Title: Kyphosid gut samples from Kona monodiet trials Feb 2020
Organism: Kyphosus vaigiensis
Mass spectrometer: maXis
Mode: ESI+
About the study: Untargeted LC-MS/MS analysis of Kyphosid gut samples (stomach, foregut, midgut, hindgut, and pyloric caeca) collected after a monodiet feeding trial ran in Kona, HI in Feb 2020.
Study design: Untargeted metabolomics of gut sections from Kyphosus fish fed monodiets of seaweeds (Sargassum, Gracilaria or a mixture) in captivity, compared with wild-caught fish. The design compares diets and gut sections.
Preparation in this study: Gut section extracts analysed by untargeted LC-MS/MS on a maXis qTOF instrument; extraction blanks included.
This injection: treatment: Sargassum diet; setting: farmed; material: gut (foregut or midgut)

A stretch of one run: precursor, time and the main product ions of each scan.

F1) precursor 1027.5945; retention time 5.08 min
mz,intensity
156.032,33
464.283,17
465.286,5
492.278,9
510.288,100
511.292,30
512.290,9
528.299,94
529.302,28
530.300,9

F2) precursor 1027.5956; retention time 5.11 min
mz,intensity
156.032,37
464.283,12
465.288,4
492.278,9
510.288,100
511.291,26
512.291,9
528.299,88
529.302,26
530.299,8

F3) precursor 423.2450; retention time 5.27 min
mz,intensity
104.968,14
109.102,3
121.971,3
122.978,10
184.073,11
331.195,4
347.192,50
348.196,9
349.203,6
374.269,6
402.264,64
403.266,29
404.275,4
420.274,88
421.229,68
421.279,40
423.244,100

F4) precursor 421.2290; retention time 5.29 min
mz,intensity
95.086,3
104.968,15
121.971,3
122.978,11
347.192,92
348.196,16
402.264,19
403.267,6
421.229,100

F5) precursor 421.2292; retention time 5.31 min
mz,intensity
95.086,4
104.969,19
121.972,4
122.979,11
347.192,95
348.195,19
402.264,6
421.229,100

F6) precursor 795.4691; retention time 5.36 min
mz,intensity
156.032,16
238.075,4
339.268,8
494.293,100
495.297,29
496.295,9
512.304,9

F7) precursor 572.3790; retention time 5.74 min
mz,intensity
86.098,3
100.111,2
137.060,2
142.938,4
144.105,2
156.032,5
177.164,2
184.073,7
236.148,4
305.207,3
335.181,2
401.243,2
419.250,2
471.346,3
475.274,3
476.275,2
489.349,2
540.352,18
541.355,11
553.386,2
555.241,3
570.287,2
572.379,100

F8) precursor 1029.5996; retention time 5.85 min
mz,intensity
381.315,3
399.325,16
400.329,4
417.336,100
418.340,28
419.343,5
435.347,27
436.350,8
497.293,34
498.297,10
499.295,3
515.303,33
516.307,11
869.684,5
870.690,3

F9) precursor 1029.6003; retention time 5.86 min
mz,intensity
381.316,4
399.326,18
400.328,5
417.336,100
418.340,29
419.343,4
435.347,28
436.350,8
497.293,36
498.296,11
499.293,3
515.304,35
516.307,12
869.685,4

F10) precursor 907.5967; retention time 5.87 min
mz,intensity
381.315,7
399.326,24
400.329,7
417.336,100
418.340,28
419.343,4
435.346,20
436.351,5
497.292,24
498.296,7
515.303,19
516.307,5

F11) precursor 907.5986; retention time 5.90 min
mz,intensity
381.315,8
399.326,31
400.330,14
401.335,3
417.337,100
418.341,28
419.345,5
435.347,24
436.349,4
479.282,6
497.294,20
498.296,10
499.292,4
515.304,18
516.303,7
559.272,4

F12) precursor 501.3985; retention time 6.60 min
mz,intensity
86.098,6
104.107,24
105.111,9
106.112,3
125.000,9
144.103,4
184.073,100
185.076,44
186.078,36
236.149,8
313.272,6
314.277,3
315.280,5
480.335,7
498.346,23
499.348,6
501.398,38

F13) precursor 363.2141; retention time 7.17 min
mz,intensity
104.968,6
105.070,2
122.978,4
161.131,3
361.190,2
361.243,19
363.214,100

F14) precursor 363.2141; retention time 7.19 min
mz,intensity
79.055,3
91.053,3
102.952,3
104.969,7
122.979,3
131.084,3
135.118,3
161.131,2
361.243,22
363.214,100

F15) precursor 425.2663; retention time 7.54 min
mz,intensity
97.068,5
112.999,5
120.081,47
133.102,7
147.116,6
159.116,6
365.190,5
425.265,100

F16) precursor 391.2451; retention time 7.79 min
mz,intensity
86.097,12
91.057,5
98.985,10
105.070,6
132.103,9
133.102,7
147.115,5
155.009,9
159.114,5
335.181,4
389.279,5
389.315,9
391.244,100

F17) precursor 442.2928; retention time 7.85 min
mz,intensity
225.042,3
312.190,4
318.241,5
320.258,5
342.238,100
343.245,21
344.246,4
381.222,3
398.302,42
399.308,11
400.311,3
424.282,27
425.284,9
442.293,97

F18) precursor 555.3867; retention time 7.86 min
mz,intensity
104.107,7
125.000,1
184.073,26
185.077,3
275.076,2
276.079,1
299.199,4
313.272,1
369.333,2
496.284,2
538.370,2
552.405,3
553.352,2
553.407,3
555.387,100

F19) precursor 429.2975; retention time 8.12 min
mz,intensity
120.082,39
121.085,7
123.043,6
127.110,7
131.082,5
145.099,6
166.085,30
189.013,14
209.080,5
290.214,5
301.141,29
319.251,5
416.308,6
427.245,17
427.301,7
429.297,100

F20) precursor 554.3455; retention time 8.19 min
mz,intensity
88.038,7
95.086,4
98.986,9
155.011,13
173.020,9
184.072,4
260.054,3
295.298,4
369.335,100
370.341,19
371.342,4
382.330,9
538.379,5

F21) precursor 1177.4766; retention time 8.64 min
mz,intensity
587.229,29
588.232,14
589.244,100
590.247,40
591.250,8

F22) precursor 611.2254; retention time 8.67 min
mz,intensity
505.207,5
507.225,8
533.195,26
534.196,13
535.213,20
536.215,9
537.225,7
538.215,3
539.239,7
540.248,5
565.224,5
609.211,100
609.275,7
609.343,10
611.224,77

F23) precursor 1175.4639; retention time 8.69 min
mz,intensity
587.230,86
588.232,33
589.245,100
590.248,37
591.252,7

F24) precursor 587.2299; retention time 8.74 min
mz,intensity
455.224,5
456.228,3
457.238,3
458.245,2
481.204,3
482.211,5
483.218,14
484.224,11
485.232,10
486.240,5
487.216,3
499.210,2
500.219,3
501.226,3
502.236,3
511.213,14
512.215,7
513.228,11
514.231,5
527.209,11
528.212,5
529.224,8
530.225,3
543.239,14
544.243,5
545.255,10
546.256,3
587.228,100

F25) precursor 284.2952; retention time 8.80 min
mz,intensity
102.092,5
116.107,10
284.294,100

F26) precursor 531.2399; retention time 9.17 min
mz,intensity
430.215,2
443.226,3
456.229,7
457.238,2
458.248,13
459.250,5
460.260,4
461.257,2
471.214,2
516.224,3
529.224,57
531.239,100

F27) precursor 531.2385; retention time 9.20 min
mz,intensity
184.891,5
441.207,3
443.220,3
445.236,3
456.229,11
457.237,5
458.245,9
459.250,9
460.262,3
485.220,3
501.218,3
503.242,3
529.223,80
531.239,100

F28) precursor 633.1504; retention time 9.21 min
mz,intensity
145.053,3
264.268,5
321.243,4
349.268,4
355.070,5
357.061,3
631.467,4
633.150,100

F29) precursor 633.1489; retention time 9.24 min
mz,intensity
145.050,3
184.890,3
223.064,3
264.271,10
283.049,3
321.242,3
349.274,5
355.069,2
356.071,4
357.068,4
633.151,100

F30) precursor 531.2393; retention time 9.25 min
mz,intensity
184.888,4
365.107,4
442.214,6
456.232,15
457.239,6
458.243,7
460.263,6
485.228,4
501.228,3
529.224,100
529.396,4
531.239,99

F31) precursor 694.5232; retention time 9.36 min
mz,intensity
184.073,100
185.076,5
190.899,4
691.476,5
694.521,89

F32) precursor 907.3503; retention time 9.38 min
mz,intensity
515.196,1
886.375,1
907.351,100

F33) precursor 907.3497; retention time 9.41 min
mz,intensity
305.979,1
589.245,1
886.367,1
887.387,1
907.350,100

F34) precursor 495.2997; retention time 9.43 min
mz,intensity
104.108,5
184.074,31
284.821,4
495.299,100

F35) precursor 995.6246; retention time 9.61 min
mz,intensity
135.115,4
167.032,4
215.051,3
226.214,3
244.226,7
252.270,14
253.270,4
264.268,81
265.270,17
282.280,11
290.088,27
308.099,4
478.462,22
490.462,48
491.464,19
492.468,5
508.472,100
509.475,39
510.475,7
526.481,4
670.521,15
671.527,7
977.625,6
978.612,4
991.631,4
992.647,8

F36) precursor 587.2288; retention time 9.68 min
mz,intensity
145.104,4
284.295,4
310.312,4
326.304,13
327.311,4
328.321,4
455.221,4
482.209,4
483.217,12
484.225,10
485.232,11
486.247,4
501.226,4
502.233,4
511.213,14
512.214,8
513.231,11
527.205,12
528.204,7
529.219,9
530.232,3
543.244,12
544.246,4
545.255,14
546.259,6
584.560,9
585.560,5
587.230,100

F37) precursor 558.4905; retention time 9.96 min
mz,intensity
93.074,4
252.268,8
264.268,100
265.271,22
266.281,6
282.279,19
283.282,10
284.816,4
301.291,5
320.228,5

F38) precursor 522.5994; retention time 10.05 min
mz,intensity
184.074,3
190.900,6
264.267,12
522.597,100

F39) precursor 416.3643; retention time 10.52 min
mz,intensity
122.072,3
150.067,28
151.076,100
152.080,17
163.075,3
164.081,4
177.091,5
191.106,29
416.366,26

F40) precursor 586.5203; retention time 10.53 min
mz,intensity
252.269,7
264.269,100
265.272,16
282.276,22
283.280,7
329.246,15
457.242,10
482.206,7
483.214,12
484.231,8
485.239,21
489.229,7
511.213,29
512.209,13
513.234,14
514.229,6
527.211,18
528.206,6
529.218,16
532.477,7
543.240,29
544.241,7
545.253,15
558.021,19

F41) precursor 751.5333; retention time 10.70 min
mz,intensity
311.259,3
469.283,2
495.296,10
495.347,3
496.299,4
497.310,6
498.313,3
523.326,6
585.454,5
709.382,4
710.396,2
711.385,6
712.389,3
751.533,100

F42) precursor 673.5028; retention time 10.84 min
mz,intensity
184.074,55
246.834,4
347.092,5
429.371,5
630.375,5
671.521,6
673.501,100

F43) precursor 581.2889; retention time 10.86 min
mz,intensity
123.041,7
347.097,11
452.364,100
453.364,25
579.345,5

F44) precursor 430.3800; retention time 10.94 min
mz,intensity
136.087,5
149.095,8
163.110,7
164.083,16
165.091,100
166.095,9
191.107,4
205.123,9
430.379,24

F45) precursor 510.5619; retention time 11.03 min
mz,intensity
132.077,4
181.077,3
254.285,8
255.291,3
282.279,3
282.312,5
283.321,3
347.093,6
492.548,11
493.551,7
508.579,7
510.561,100

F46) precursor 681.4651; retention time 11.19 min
mz,intensity
226.949,4
347.093,8
613.482,100
614.483,54
615.486,13

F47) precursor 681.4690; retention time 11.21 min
mz,intensity
237.113,4
347.097,5
598.513,3
613.481,100
614.480,39
615.485,11

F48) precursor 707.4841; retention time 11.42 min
mz,intensity
639.497,100
640.501,47
641.503,12

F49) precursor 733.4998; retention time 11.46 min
mz,intensity
90.977,4
158.965,7
226.951,16
665.512,100
666.516,48
667.519,11

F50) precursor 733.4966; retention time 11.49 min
mz,intensity
90.977,5
158.964,8
226.951,34
478.338,5
481.365,5
563.462,5
564.479,4
663.499,5
665.510,100
666.513,47
667.527,10

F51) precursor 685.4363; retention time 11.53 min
mz,intensity
618.585,1
685.436,100
